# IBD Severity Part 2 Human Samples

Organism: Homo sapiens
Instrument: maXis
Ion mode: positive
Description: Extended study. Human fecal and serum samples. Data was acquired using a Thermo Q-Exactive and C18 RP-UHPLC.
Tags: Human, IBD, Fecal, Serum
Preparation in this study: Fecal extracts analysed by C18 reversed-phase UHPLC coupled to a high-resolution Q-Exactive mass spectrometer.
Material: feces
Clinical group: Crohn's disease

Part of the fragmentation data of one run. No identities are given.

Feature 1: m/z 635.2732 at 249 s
212.066 (5)  343.139 (13)  343.165 (22)  344.141 (6)  344.167 (12)  345.149 (26)  365.146 (6)  387.130 (100)  388.130 (29)  389.144 (26)  466.241 (7)  467.240 (14)  468.225 (12)  469.222 (5)  506.193 (6)  511.205 (7)  512.215 (72)  513.216 (22)  514.225 (5)  515.227 (9)  528.172 (6)  591.314 (35)  592.314 (6)  593.324 (9)  613.299 (13)  615.289 (4)  633.258 (11)  635.280 (92)

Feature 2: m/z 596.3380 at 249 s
343.166 (48)  344.171 (100)  345.173 (53)  346.177 (6)  468.247 (18)  469.254 (15)  470.263 (13)  593.329 (36)  594.334 (13)

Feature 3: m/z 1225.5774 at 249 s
591.319 (14)  592.318 (7)  593.322 (7)  613.300 (44)  614.308 (26)  635.281 (100)  636.284 (10)  637.293 (12)  657.273 (5)  1225.572 (6)

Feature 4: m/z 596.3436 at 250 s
343.166 (48)  344.171 (100)  345.174 (59)  346.177 (8)  468.247 (15)  469.254 (12)  470.265 (19)  471.266 (5)  593.328 (27)  594.333 (10)

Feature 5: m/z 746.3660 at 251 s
180.101 (100)  181.105 (10)  301.155 (4)  303.170 (93)  304.173 (21)  305.184 (5)  317.113 (11)  442.196 (8)  444.214 (8)

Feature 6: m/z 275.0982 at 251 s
77.038 (12)  81.036 (10)  93.057 (12)  94.065 (23)  108.044 (13)  122.060 (37)  127.005 (8)  136.043 (9)  158.085 (16)  159.082 (7)  170.081 (7)  171.066 (10)  173.107 (12)  174.090 (9)  183.054 (6)  183.088 (8)  184.076 (12)  186.079 (13)  201.064 (16)  201.102 (55)  202.107 (9)  213.067 (11)  213.099 (22)  214.072 (9)  229.097 (100)  230.099 (9)  257.093 (80)  258.097 (9)

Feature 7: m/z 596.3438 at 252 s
343.165 (42)  344.171 (100)  345.173 (60)  346.175 (9)  468.247 (20)  469.255 (17)  470.265 (21)  471.264 (5)  593.327 (41)  594.334 (11)  596.350 (9)

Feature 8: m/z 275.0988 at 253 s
93.057 (7)  94.065 (14)  121.075 (6)  122.059 (55)  134.059 (5)  143.070 (6)  157.077 (10)  158.083 (15)  159.083 (6)  171.068 (7)  173.105 (13)  183.092 (6)  185.074 (16)  186.080 (12)  189.102 (20)  201.063 (6)  201.101 (39)  202.099 (7)  211.088 (8)  213.069 (10)  213.101 (18)  214.072 (20)  214.101 (7)  215.078 (7)  229.097 (66)  257.091 (100)  258.095 (15)  275.099 (9)

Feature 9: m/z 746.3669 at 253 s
180.102 (100)  181.106 (12)  303.170 (88)  304.172 (14)  305.185 (8)  317.112 (23)  318.115 (4)  442.196 (17)  443.202 (6)  444.210 (6)

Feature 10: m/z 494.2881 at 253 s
396.326 (47)  397.330 (15)  414.336 (100)  415.340 (32)  416.337 (6)

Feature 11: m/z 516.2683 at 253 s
98.097 (2)  345.139 (2)  351.977 (1)  359.231 (1)  362.065 (1)  366.341 (1)  396.327 (29)  397.329 (12)  398.332 (2)  436.328 (2)  516.274 (100)

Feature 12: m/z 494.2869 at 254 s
396.327 (52)  397.329 (20)  414.337 (100)  415.339 (29)  416.343 (7)

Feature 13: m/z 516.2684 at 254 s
98.096 (2)  139.037 (1)  167.073 (1)  194.084 (1)  226.159 (1)  233.149 (1)  275.075 (1)  284.944 (1)  301.157 (1)  311.086 (1)  334.056 (1)  349.195 (1)  355.105 (1)  362.065 (12)  363.069 (4)  364.087 (1)  377.215 (2)  380.077 (4)  396.326 (27)  397.328 (10)  398.339 (2)  513.214 (1)  516.274 (100)

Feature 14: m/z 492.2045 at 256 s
162.114 (4)  163.116 (5)  180.100 (6)  204.063 (12)  217.071 (21)  251.116 (7)  269.125 (6)  285.119 (5)  309.122 (9)  323.134 (20)  324.147 (19)  336.980 (4)  345.141 (7)  348.009 (4)  367.127 (71)  368.128 (21)  368.887 (4)  396.326 (46)  397.331 (14)  399.060 (5)  414.338 (100)  415.336 (13)  490.189 (6)  492.212 (75)

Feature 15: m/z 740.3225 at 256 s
124.076 (8)  180.101 (80)  301.153 (38)  302.161 (4)  303.169 (100)  304.175 (7)  317.113 (27)  318.114 (7)  442.199 (29)  443.197 (4)  464.218 (12)  465.224 (12)  466.229 (10)  467.234 (8)  468.250 (5)  493.186 (6)  494.192 (60)  495.196 (15)  589.297 (7)  590.321 (7)  591.318 (7)  592.322 (4)  615.239 (8)  617.261 (19)  618.265 (11)

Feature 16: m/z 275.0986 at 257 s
67.055 (20)  77.038 (22)  92.048 (27)  94.066 (25)  108.044 (13)  110.059 (22)  122.059 (100)  123.063 (15)  129.068 (16)  144.080 (19)  145.083 (13)  156.069 (18)  159.091 (15)  171.091 (28)  173.106 (21)  184.072 (31)  186.082 (17)  199.085 (44)  201.062 (14)  201.102 (61)  213.102 (25)  227.081 (48)  228.084 (16)  229.096 (76)  230.104 (13)  255.077 (39)  257.091 (74)  258.094 (17)

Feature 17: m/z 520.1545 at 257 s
145.029 (5)  177.054 (4)  201.056 (7)  219.065 (9)  233.084 (4)  242.081 (5)  270.075 (100)  271.082 (12)  288.087 (57)  289.093 (4)  310.069 (7)  362.065 (7)  466.064 (6)  471.425 (4)  518.157 (5)  518.286 (23)

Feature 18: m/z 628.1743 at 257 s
89.057 (7)  137.057 (5)  145.027 (11)  173.130 (6)  177.055 (100)  178.056 (8)  197.128 (6)  213.121 (5)  292.060 (5)  388.119 (5)  416.115 (55)  417.117 (23)  418.123 (6)  419.111 (5)  420.157 (5)  434.124 (56)  435.121 (30)  483.226 (6)  513.290 (5)  517.969 (4)  527.180 (4)  611.246 (5)  622.036 (5)  625.045 (6)  625.318 (6)

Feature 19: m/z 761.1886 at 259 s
155.071 (10)  270.077 (31)  288.087 (100)  289.092 (10)  303.162 (4)  350.080 (6)  397.108 (5)  450.164 (6)  456.108 (30)  457.107 (7)  474.118 (88)  474.208 (5)  475.119 (19)  477.111 (4)  509.181 (5)  526.207 (6)  602.047 (5)  611.132 (13)  612.138 (9)  629.130 (5)  688.811 (6)  740.331 (5)  742.311 (5)  758.335 (5)  758.433 (5)

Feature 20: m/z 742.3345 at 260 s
180.101 (23)  299.140 (8)  301.154 (29)  302.156 (9)  303.168 (21)  317.109 (8)  442.193 (5)  444.210 (5)  464.217 (30)  465.225 (35)  466.233 (20)  467.236 (6)  493.188 (19)  494.192 (100)  495.193 (30)  496.194 (6)  589.304 (24)  590.302 (5)  591.317 (8)  617.261 (57)  618.263 (23)  619.277 (10)  620.282 (9)

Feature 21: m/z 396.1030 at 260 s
112.994 (4)  120.043 (5)  137.058 (14)  138.061 (4)  145.028 (21)  146.060 (4)  148.038 (14)  160.038 (8)  163.041 (4)  164.035 (5)  177.054 (26)  179.070 (5)  186.017 (8)  200.035 (8)  201.025 (5)  201.055 (14)  202.051 (11)  212.036 (5)  234.096 (5)  272.065 (4)  280.095 (4)  281.057 (4)  306.077 (8)  307.088 (6)  350.101 (16)  378.097 (100)  379.099 (25)  396.109 (16)

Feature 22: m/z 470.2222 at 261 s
124.075 (4)  180.102 (22)  286.131 (5)  287.139 (15)  288.142 (7)  317.153 (7)  327.138 (7)  329.152 (7)  345.144 (100)  346.145 (28)  347.158 (22)  348.164 (4)  412.227 (6)

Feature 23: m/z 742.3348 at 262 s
180.103 (10)  273.160 (10)  303.170 (9)  327.097 (4)  450.166 (7)  464.217 (10)  465.222 (17)  466.231 (13)  468.250 (5)  469.253 (5)  476.184 (5)  493.184 (8)  494.193 (100)  495.196 (47)  496.197 (9)  589.301 (18)  590.311 (11)  591.316 (6)  616.242 (5)  617.263 (31)  618.265 (14)  619.267 (6)  620.281 (17)  723.329 (4)  724.339 (5)  740.328 (92)  742.338 (16)

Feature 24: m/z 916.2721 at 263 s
155.074 (7)  177.054 (24)  259.096 (6)  395.713 (6)  481.267 (6)  644.174 (7)  658.201 (6)  659.196 (5)  674.715 (4)  848.999 (4)  872.284 (4)  898.270 (7)  916.284 (100)

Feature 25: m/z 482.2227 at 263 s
124.076 (8)  135.066 (5)  152.075 (5)  164.071 (5)  179.091 (5)  180.103 (9)  194.087 (4)  203.065 (5)  232.096 (5)  269.133 (5)  271.142 (17)  299.144 (19)  329.152 (6)  330.155 (18)  331.165 (38)  332.167 (9)  341.150 (8)  358.151 (67)  359.159 (100)  360.162 (22)  361.157 (6)  383.102 (4)  465.986 (5)

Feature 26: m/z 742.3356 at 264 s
148.074 (5)  273.159 (12)  299.137 (3)  327.101 (3)  434.170 (4)  452.182 (12)  453.187 (3)  454.196 (5)  465.224 (3)  468.248 (3)  476.186 (3)  492.184 (3)  493.178 (4)  494.192 (55)  495.199 (28)  496.201 (5)  545.241 (5)  547.253 (5)  589.305 (5)  617.261 (12)  618.269 (10)  619.266 (7)  620.281 (3)  724.328 (4)  725.337 (3)  726.350 (4)  740.328 (32)  742.343 (100)

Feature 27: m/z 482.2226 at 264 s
124.077 (5)  258.137 (4)  271.143 (18)  285.126 (4)  299.140 (22)  313.157 (5)  329.149 (8)  330.157 (17)  331.164 (30)  332.170 (11)  357.142 (6)  358.153 (68)  359.159 (100)  360.163 (21)

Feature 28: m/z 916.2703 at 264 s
155.071 (5)  157.092 (4)  177.055 (27)  259.096 (4)  299.096 (6)  339.125 (4)  482.232 (5)  591.327 (4)  626.170 (4)  644.176 (7)  685.364 (4)  898.275 (5)  916.283 (100)

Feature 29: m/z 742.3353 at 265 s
148.076 (3)  273.160 (10)  274.165 (2)  291.170 (2)  299.141 (2)  327.097 (4)  328.105 (2)  408.190 (2)  434.174 (2)  452.181 (13)  453.189 (3)  454.200 (2)  476.186 (2)  493.184 (2)  494.192 (32)  495.199 (19)  496.205 (5)  545.241 (4)  546.242 (2)  547.255 (2)  617.261 (8)  618.265 (8)  619.276 (4)  620.281 (2)  724.336 (6)  725.336 (3)  740.328 (4)  742.345 (100)

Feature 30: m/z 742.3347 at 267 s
148.074 (5)  273.159 (13)  301.152 (13)  302.159 (3)  327.100 (4)  328.102 (2)  408.191 (2)  452.182 (12)  453.183 (4)  454.198 (3)  464.228 (3)  465.224 (5)  493.193 (3)  494.193 (49)  495.197 (24)  496.199 (8)  545.254 (3)  589.303 (5)  600.253 (2)  617.260 (14)  618.269 (9)  619.270 (6)  620.278 (2)  724.339 (5)  725.341 (2)  726.351 (2)  740.335 (4)  742.346 (100)

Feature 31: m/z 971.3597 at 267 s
439.150 (7)  533.157 (4)  681.210 (100)  682.212 (39)  683.210 (10)  846.286 (5)  953.351 (7)  954.363 (5)  969.350 (7)  971.370 (25)

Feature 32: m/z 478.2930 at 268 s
124.075 (11)  135.069 (5)  136.078 (5)  164.078 (4)  173.076 (5)  180.098 (9)  225.108 (5)  226.107 (4)  257.126 (6)  271.145 (10)  272.144 (5)  281.129 (6)  299.143 (11)  330.155 (25)  331.164 (23)  357.142 (5)  358.153 (100)  359.158 (50)  360.160 (5)  380.329 (33)  381.337 (6)  382.346 (20)  398.352 (7)  400.363 (9)  401.359 (6)  454.241 (4)

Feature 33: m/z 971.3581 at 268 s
439.146 (5)  531.146 (5)  681.209 (100)  682.212 (21)  683.211 (13)  953.353 (8)  954.363 (6)

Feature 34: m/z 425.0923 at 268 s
134.021 (6)  213.042 (15)  228.066 (100)  229.070 (22)  242.046 (7)  256.061 (8)  290.067 (10)  301.067 (7)  302.065 (5)  305.092 (8)  318.064 (18)  319.073 (7)  329.057 (7)  333.083 (24)  334.093 (7)  346.076 (15)  347.066 (13)  357.050 (8)  360.076 (5)  361.078 (39)  362.088 (20)  364.075 (6)  380.102 (5)  389.075 (74)  390.078 (22)  407.087 (9)  408.085 (8)  425.097 (8)

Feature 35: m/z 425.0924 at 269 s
134.022 (8)  213.041 (10)  228.066 (100)  229.069 (24)  241.056 (7)  242.049 (10)  257.065 (13)  277.093 (7)  290.069 (11)  301.061 (6)  303.079 (7)  305.091 (7)  316.081 (5)  318.061 (10)  321.089 (5)  329.055 (6)  333.086 (17)  334.093 (15)  346.066 (30)  347.062 (11)  361.081 (20)  362.081 (14)  363.096 (11)  364.082 (11)  389.075 (63)  390.078 (15)  407.087 (30)  408.089 (10)

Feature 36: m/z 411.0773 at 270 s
214.049 (69)  215.053 (11)  242.045 (17)  263.079 (8)  275.084 (6)  291.080 (10)  292.083 (5)  293.052 (14)  301.060 (5)  311.067 (7)  319.070 (63)  320.073 (11)  321.048 (27)  329.054 (5)  331.069 (9)  332.054 (11)  333.053 (8)  337.084 (7)  339.065 (9)  347.067 (47)  348.071 (29)  349.130 (5)  365.082 (7)  366.085 (12)  375.062 (100)  376.065 (15)  393.072 (49)  394.074 (10)

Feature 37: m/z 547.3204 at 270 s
177.057 (4)  297.160 (14)  299.175 (100)  300.181 (47)  301.185 (6)  422.242 (9)  423.250 (17)  547.322 (23)

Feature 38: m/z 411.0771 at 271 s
214.050 (100)  215.050 (9)  241.037 (7)  242.046 (11)  263.081 (19)  277.064 (8)  291.078 (25)  293.056 (10)  303.080 (10)  307.070 (7)  311.063 (9)  319.070 (68)  320.074 (16)  321.050 (28)  329.058 (13)  332.056 (14)  339.061 (9)  347.067 (53)  348.070 (33)  349.075 (10)  357.053 (7)  365.077 (7)  366.083 (8)  375.060 (93)  376.066 (20)  393.073 (55)  394.074 (15)  411.080 (10)

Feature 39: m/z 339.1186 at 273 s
91.055 (8)  117.034 (31)  118.035 (7)  119.049 (42)  131.049 (12)  134.034 (7)  145.028 (100)  146.033 (11)  147.043 (100)  148.047 (7)  149.060 (24)  150.064 (4)  177.054 (43)  178.056 (5)  223.071 (15)  255.104 (5)

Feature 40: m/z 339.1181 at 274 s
89.041 (6)  91.054 (6)  117.033 (25)  119.048 (27)  120.051 (5)  131.050 (8)  134.034 (8)  136.053 (6)  145.028 (94)  147.044 (100)  148.044 (5)  149.062 (14)  161.061 (7)  177.054 (85)  178.060 (5)  179.033 (5)  195.080 (5)  219.031 (6)  223.074 (12)  224.078 (7)  255.105 (4)  326.078 (5)

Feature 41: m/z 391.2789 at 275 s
93.068 (17)  105.070 (10)  107.084 (13)  109.101 (11)  119.085 (24)  121.100 (11)  133.101 (14)  143.087 (10)  145.101 (20)  146.106 (11)  147.117 (25)  157.099 (17)  159.122 (18)  161.131 (14)  163.110 (12)  171.119 (16)  173.130 (19)  185.129 (11)  199.150 (12)  201.162 (13)  207.139 (20)  209.136 (10)  213.162 (26)  227.182 (11)  254.206 (13)  337.259 (12)  355.263 (100)  356.268 (41)

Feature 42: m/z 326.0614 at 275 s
168.083 (4)  181.081 (5)  193.044 (4)  196.072 (8)  210.058 (5)  224.069 (39)  225.071 (4)  235.060 (5)  236.070 (17)  238.054 (5)  240.067 (5)  252.066 (49)  253.068 (9)  280.060 (100)  281.065 (18)  298.069 (10)  299.073 (5)  308.057 (60)  309.054 (9)

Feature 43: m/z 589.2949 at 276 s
299.139 (11)  343.166 (28)  344.168 (12)  346.193 (11)  348.205 (24)  349.212 (5)  390.178 (10)  392.196 (13)  393.193 (4)  403.196 (4)  404.191 (8)  405.201 (13)  406.210 (23)  407.219 (6)  419.220 (5)  421.240 (20)  422.233 (8)  447.213 (9)  450.203 (5)  462.204 (30)  463.206 (30)  464.218 (100)  465.225 (94)  466.232 (51)  467.242 (15)  468.243 (6)  587.288 (16)  589.300 (10)

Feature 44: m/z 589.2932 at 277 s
299.140 (8)  301.153 (4)  333.184 (5)  343.165 (10)  344.174 (6)  346.192 (16)  347.196 (4)  348.207 (20)  349.211 (6)  390.179 (6)  392.198 (13)  393.202 (6)  404.199 (7)  405.205 (6)  406.212 (15)  407.213 (4)  421.236 (18)  422.237 (4)  447.218 (7)  462.203 (22)  463.207 (20)  464.217 (100)  465.224 (78)  466.230 (32)  467.236 (7)  587.289 (9)

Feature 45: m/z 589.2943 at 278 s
299.139 (9)  333.184 (7)  343.164 (6)  346.192 (13)  347.193 (4)  348.206 (25)  349.211 (6)  392.196 (18)  405.204 (7)  406.211 (20)  407.215 (5)  421.235 (21)  422.238 (7)  447.215 (8)  462.203 (7)  463.209 (7)  464.218 (100)  465.223 (76)  466.231 (37)  467.234 (9)  589.302 (20)

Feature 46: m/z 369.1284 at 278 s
89.038 (4)  117.033 (29)  136.051 (5)  137.059 (6)  145.028 (96)  146.031 (10)  149.059 (19)  151.074 (5)  161.060 (12)  177.054 (100)  178.056 (11)  253.088 (11)  285.111 (7)

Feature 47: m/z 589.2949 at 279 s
299.137 (12)  333.185 (7)  343.165 (9)  346.191 (12)  347.195 (4)  348.209 (23)  349.210 (6)  392.197 (12)  393.200 (5)  405.203 (8)  406.211 (20)  407.214 (4)  421.234 (18)  422.237 (6)  447.214 (10)  448.214 (4)  463.209 (6)  464.218 (100)  465.224 (78)  466.232 (52)  467.233 (11)  589.302 (18)

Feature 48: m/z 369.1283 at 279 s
89.037 (5)  117.032 (16)  137.058 (7)  145.028 (100)  146.033 (7)  149.061 (12)  151.075 (7)  161.058 (14)  177.054 (90)  178.059 (11)  225.090 (6)  253.085 (17)  285.108 (5)

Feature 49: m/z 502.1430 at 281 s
145.028 (6)  151.038 (23)  161.060 (7)  162.109 (7)  278.082 (29)  279.087 (7)  285.114 (10)  306.076 (44)  308.093 (15)  332.087 (15)  334.069 (69)  335.072 (15)  335.108 (7)  352.081 (61)  353.084 (15)  360.088 (7)  413.123 (6)  423.112 (8)  424.116 (12)  440.115 (17)  441.118 (21)  441.161 (6)  442.132 (10)  456.145 (46)  457.149 (20)  484.138 (100)  485.142 (23)  486.155 (6)

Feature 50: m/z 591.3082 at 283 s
124.077 (5)  297.121 (8)  299.139 (6)  343.164 (55)  344.171 (18)  345.174 (6)  346.188 (7)  348.206 (9)  349.187 (7)  391.182 (9)  395.235 (6)  404.190 (8)  406.213 (6)  420.225 (15)  445.714 (5)  450.209 (12)  451.195 (5)  457.130 (9)  462.200 (14)  463.207 (43)  464.213 (100)  465.222 (70)  466.223 (16)  467.241 (9)  493.195 (11)  511.208 (13)  588.288 (14)  589.297 (17)

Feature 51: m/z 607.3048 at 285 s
87.042 (6)  137.055 (6)  148.075 (18)  166.086 (100)  167.092 (14)  168.100 (9)  177.053 (14)  180.100 (7)  221.136 (7)  259.097 (12)  271.139 (6)  273.163 (15)  291.168 (58)  292.174 (8)  299.141 (14)  300.143 (8)  343.168 (5)  357.145 (5)  417.043 (5)  422.360 (4)  436.223 (5)  452.223 (5)  464.234 (4)  482.227 (13)  607.313 (7)
